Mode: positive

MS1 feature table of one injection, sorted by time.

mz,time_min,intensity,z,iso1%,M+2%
146.984,15.58,2.5e1,-,-,-
246.891,15.58,9.1e0,-,-,-
102.508,15.58,8.1e0,-,-,-
610.643,15.59,3.5e1,-,-,-
565.564,15.59,2.8e1,-,-,-
143.004,15.59,1.9e1,-,-,-
647.656,15.59,1.9e1,-,-,-
532.496,15.59,1.8e1,-,-,-
241.889,15.59,1.6e1,-,-,-
589.560,15.60,2.5e1,-,-,-
563.552,15.60,2.5e1,-,-,-
285.920,15.60,1.1e1,-,-,-
102.092,15.60,1.1e1,-,-,-
538.538,15.61,5.4e1,-,-,-
384.353,15.61,5.0e1,-,-,-
507.279,15.61,2.8e1,-,-,-
574.537,15.61,2.7e1,-,-,-
565.553,15.61,2.3e1,-,-,-
649.653,15.61,2.0e1,-,-,-
149.026,15.61,1.0e1,-,-,-
157.092,15.61,8.1e0,-,-,-
538.547,15.62,4.4e1,-,-,-
662.675,15.62,3.0e1,-,-,-
674.659,15.62,2.3e1,-,-,-
593.586,15.62,2.3e1,-,-,-
586.536,15.62,2.0e1,-,-,-
528.552,15.62,1.9e1,-,-,-
634.641,15.63,3.9e1,-,-,-
602.565,15.63,3.4e1,-,-,-
115.967,15.63,2.8e1,-,-,-
525.523,15.63,2.1e1,-,-,-
138.979,15.63,2.1e1,-,-,-
716.735,15.63,1.9e1,-,-,-
101.966,15.63,1.1e1,-,-,-
646.629,15.64,3.5e1,-,-,-
660.668,15.64,2.3e1,-,-,-
656.631,15.64,2.0e1,-,-,-
684.661,15.64,1.8e1,-,-,-
497.494,15.64,1.2e1,-,-,-
713.686,15.64,1.2e1,-,-,-
596.614,15.64,5.0e1,-,-,-
608.617,15.64,4.3e1,-,-,-
664.688,15.64,3.7e1,-,-,-
605.596,15.64,2.4e1,-,-,-
614.559,15.64,2.3e1,-,-,-
521.486,15.64,2.1e1,-,-,-
113.973,15.64,1.1e1,-,-,-
456.469,15.64,1.0e1,-,-,-
562.542,15.65,4.8e1,-,-,-
560.529,15.65,3.3e1,-,-,-
145.961,15.65,2.9e1,-,-,-
619.606,15.65,2.5e1,-,-,-
670.623,15.65,1.9e1,-,-,-
453.812,15.65,1.8e1,-,-,-
102.131,15.65,1.7e1,-,-,-
136.024,15.65,1.1e1,-,-,-
650.667,15.66,3.8e1,-,-,-
674.663,15.66,3.4e1,-,-,-
666.680,15.66,2.6e1,-,-,-
114.018,15.66,2.0e1,-,-,-
495.461,15.66,9.1e0,-,-,-
715.680,15.66,8.1e0,-,-,-
636.643,15.67,3.3e1,-,-,-
630.610,15.67,3.0e1,-,-,-
700.700,15.67,1.3e1,-,-,-
468.466,15.67,1.2e1,-,-,-
605.581,15.68,2.8e1,-,-,-
645.612,15.68,2.0e1,-,-,-
715.199,15.68,1.8e1,-,-,-
643.596,15.68,1.5e1,-,-,-
545.500,15.68,8.6e0,-,-,-
662.665,15.69,3.8e1,-,-,-
524.517,15.69,3.7e1,-,-,-
609.631,15.69,2.6e1,-,-,-
115.971,15.69,2.3e1,-,-,-
693.703,15.69,1.2e1,-,-,-
510.510,15.69,3.5e1,-,-,-
223.996,15.70,4.2e1,-,-,-
567.581,15.70,3.2e1,-,-,-
595.597,15.70,3.0e1,-,-,-
570.622,15.70,1.4e1,-,-,-
663.675,15.71,2.4e1,-,-,-
530.481,15.71,1.2e1,-,-,-
102.511,15.71,1.1e1,-,-,-
718.760,15.71,1.0e1,-,-,-
149.030,15.71,9.1e0,-,-,-
604.587,15.72,5.5e1,-,-,-
632.625,15.72,3.1e1,-,-,-
558.521,15.72,2.4e1,-,-,-
637.644,15.72,2.3e1,-,-,-
730.720,15.72,1.5e1,-,-,-
140.961,15.72,8.7e0,-,-,-
578.573,15.73,5.7e1,-,-,-
576.555,15.73,4.5e1,-,-,-
786.532,15.73,2.9e1,-,-,-
673.658,15.73,1.9e1,-,-,-
156.998,15.73,8.1e0,-,-,-
608.624,15.74,3.9e1,-,-,-
703.697,15.74,1.2e1,-,-,-
182.970,15.75,5.8e1,-,-,-
606.611,15.75,5.1e1,-,-,-
534.511,15.75,3.3e1,-,-,-
570.487,15.75,1.8e1,-,-,-
583.611,15.75,1.7e1,-,-,-
527.546,15.75,1.4e1,-,-,-
540.563,15.75,4.3e1,-,-,-
650.665,15.75,3.0e1,-,-,-
581.587,15.75,2.9e1,-,-,-
563.546,15.75,2.7e1,-,-,-
652.681,15.75,2.5e1,-,-,-
569.596,15.75,2.3e1,-,-,-
511.501,15.75,2.2e1,-,-,-
117.965,15.75,1.2e1,-,-,-
724.696,15.75,8.1e0,-,-,-
609.607,15.76,3.2e1,-,-,-
658.625,15.76,3.0e1,-,-,-
539.531,15.76,2.9e1,-,-,-
614.567,15.76,2.6e1,-,-,-
556.581,15.76,2.2e1,-,-,-
568.581,15.77,6.0e1,-,-,-
610.633,15.77,3.8e1,-,-,-
621.622,15.77,2.9e1,-,-,-
586.530,15.77,2.6e1,-,-,-
603.572,15.78,3.0e1,-,-,-
643.599,15.78,2.0e1,-,-,-
687.655,15.78,1.5e1,-,-,-
301.156,15.78,1.4e1,-,-,-
536.527,15.79,5.2e1,-,-,-
532.496,15.79,2.6e1,-,-,-
399.222,15.79,1.8e1,-,-,-
522.504,15.80,3.6e1,-,-,-
644.614,15.80,3.2e1,-,-,-
494.477,15.80,1.9e1,-,-,-
665.687,15.80,1.8e1,-,-,-
514.549,15.80,1.5e1,-,-,-
693.700,15.80,1.3e1,-,-,-
689.662,15.80,1.1e1,-,-,-
548.525,15.80,3.9e1,-,-,-
658.634,15.80,3.2e1,-,-,-
631.596,15.80,3.0e1,-,-,-
705.703,15.80,1.7e1,-,-,-
170.105,15.80,1.3e1,-,-,-
594.601,15.81,5.8e1,-,-,-
524.526,15.81,4.6e1,-,-,-
628.575,15.81,2.9e1,-,-,-
496.495,15.81,2.6e1,-,-,-
391.300,15.81,1.4e1,-,-,-
243.894,15.82,4.8e1,-,-,-
593.584,15.82,3.5e1,-,-,-
224.001,15.82,3.4e1,-,-,-
647.646,15.82,1.9e1,-,-,-
588.555,15.83,4.1e1,-,-,-
512.519,15.83,2.9e1,1,36,-
575.549,15.83,2.5e1,-,-,-
554.568,15.84,5.5e1,-,-,-
112.520,15.84,2.6e1,-,-,-
102.132,15.84,2.3e1,-,-,-
656.621,15.84,2.2e1,-,-,-
549.521,15.84,2.1e1,-,-,-
653.647,15.84,1.5e1,-,-,-
545.493,15.84,1.0e1,-,-,-
610.624,15.85,4.5e1,-,-,-
567.582,15.85,2.7e1,-,-,-
927.254,15.85,1.9e1,-,-,-
441.305,15.85,1.4e1,-,-,-
495.480,15.85,1.0e1,-,-,-
534.514,15.86,3.7e1,-,-,-
600.571,15.86,2.9e1,-,-,-
561.522,15.86,2.1e1,-,-,-
660.652,15.86,3.4e1,-,-,-
642.586,15.86,3.2e1,-,-,-
146.988,15.86,3.0e1,-,-,-
651.657,15.86,2.8e1,-,-,-
523.516,15.86,2.3e1,-,-,-
709.701,15.86,1.2e1,-,-,-
579.571,15.87,3.5e1,-,-,-
548.537,15.87,3.2e1,-,-,-
632.627,15.88,4.2e1,-,-,-
646.638,15.88,3.4e1,-,-,-
553.563,15.88,2.8e1,-,-,-
583.601,15.88,2.3e1,-,-,-
102.094,15.88,1.4e1,-,-,-
648.656,15.89,4.3e1,-,-,-
664.683,15.89,3.1e1,-,-,-
380.214,15.89,3.1e1,-,-,-
577.550,15.89,3.1e1,-,-,-
186.986,15.89,3.0e1,-,-,-
512.530,15.89,2.8e1,-,-,-
112.525,15.89,2.6e1,-,-,-
616.592,15.90,4.1e1,-,-,-
146.985,15.90,2.8e1,-,-,-
718.731,15.90,1.6e1,-,-,-
301.150,15.90,1.5e1,-,-,-
243.896,15.91,3.8e1,-,-,-
540.558,15.91,3.7e1,-,-,-
607.601,15.91,3.6e1,-,-,-
539.531,15.91,2.5e1,-,-,-
514.540,15.91,1.7e1,-,-,-
541.549,15.91,1.6e1,-,-,-
742.721,15.91,1.2e1,-,-,-
